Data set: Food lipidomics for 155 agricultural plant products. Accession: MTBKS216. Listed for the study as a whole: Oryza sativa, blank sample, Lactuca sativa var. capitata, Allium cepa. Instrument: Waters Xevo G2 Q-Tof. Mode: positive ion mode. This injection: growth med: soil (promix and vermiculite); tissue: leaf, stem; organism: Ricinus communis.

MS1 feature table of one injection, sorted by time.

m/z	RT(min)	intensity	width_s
1016.947	11.54	3.3e2	3
934.917	11.54	3.0e2	3
873.563	11.54	3.0e2	4
409.382	11.55	1.0e3	7
1008.952	11.55	5.6e2	3
1023.945	11.55	5.0e2	3
142.122	11.55	3.9e2	1
338.342	11.55	3.8e2	4
1098.988	11.55	3.1e2	3
279.162	11.55	3.1e2	7
983.933	11.56	1.9e3	2
188.959	11.56	1.2e3	7
504.319	11.56	4.9e2	2
301.219	11.56	4.1e2	2
156.139	11.57	3.1e2	5
128.106	11.57	5.3e2	1
199.172	11.57	3.5e2	2
893.511	11.57	3.3e2	3
871.556	11.57	7.4e2	3
139.118	11.57	5.8e2	2
872.589	11.58	3.5e2	4
956.916	11.58	5.6e2	7
129.107	11.58	4.8e2	4
155.119	11.58	4.8e2	2
151.123	11.58	4.1e2	1
714.508	11.58	2.9e2	2
410.381	11.58	2.9e2	4
955.901	11.59	1.7e3	3
690.499	11.59	4.8e2	3
158.156	11.59	4.4e2	3
118.086	11.60	4.8e2	2
128.111	11.60	3.5e2	2
894.537	11.60	2.8e2	1
183.151	11.60	5.6e2	4
995.931	11.60	3.1e2	2
209.084	11.60	2.9e2	1
190.959	11.60	1.0e3	9
207.161	11.61	7.4e2	1
301.222	11.61	4.0e2	3
155.114	11.61	3.7e2	2
114.090	11.61	3.3e2	3
872.549	11.61	8.3e2	2
876.776	11.62	6.9e2	2
427.373	11.62	6.3e2	7
954.901	11.62	5.3e2	2
151.126	11.62	3.7e2	1
1010.933	11.62	3.3e2	2
338.344	11.63	3.5e2	2
758.561	11.63	3.1e2	2
536.437	11.63	3.0e2	2
893.524	11.63	2.8e2	3
167.035	11.63	6.7e2	2
893.548	11.64	2.8e2	5
983.946	11.64	1.4e3	1
279.156	11.64	3.5e2	3
207.162	11.65	7.5e2	3
139.126	11.66	5.4e2	2
427.384	11.67	7.1e2	4
871.581	11.67	6.3e2	1
128.112	11.67	3.8e2	2
1156.038	11.67	3.0e2	3
301.218	11.68	8.3e2	8
543.488	11.68	8.0e2	8
392.283	11.68	7.8e2	2
758.565	11.68	3.6e2	4
543.478	11.68	6.4e2	2
871.558	11.68	5.5e2	4
716.503	11.68	5.3e2	3
151.122	11.68	4.1e2	2
427.364	11.69	5.7e2	2
873.556	11.69	3.2e2	2
544.489	11.69	4.3e2	4
872.589	11.69	3.3e2	1
983.921	11.69	6.2e2	1
171.147	11.69	4.9e2	3
690.503	11.69	3.5e2	5
171.154	11.70	3.8e2	5
419.316	11.70	3.1e2	2
1114.006	11.71	1.0e3	7
1113.017	11.71	1.4e3	3
1115.040	11.71	4.8e2	3
155.116	11.71	4.8e2	7
1048.979	11.72	4.3e2	1
1154.028	11.72	3.9e2	3
167.031	11.72	3.6e2	7
155.120	11.72	3.1e2	6
1043.987	11.73	3.2e2	4
1027.906	11.73	6.0e2	4
1026.968	11.73	4.4e2	4
871.542	11.74	7.3e2	6
1042.964	11.74	2.9e2	5
1065.994	11.75	1.7e3	6
1111.832	11.75	1.3e3	4
1050.973	11.75	9.1e2	9
1067.017	11.75	4.8e2	4
749.693	11.75	3.9e2	6
750.693	11.76	5.2e2	2
183.149	11.76	3.3e2	6
427.387	11.76	2.9e2	5
1050.994	11.77	8.9e2	5
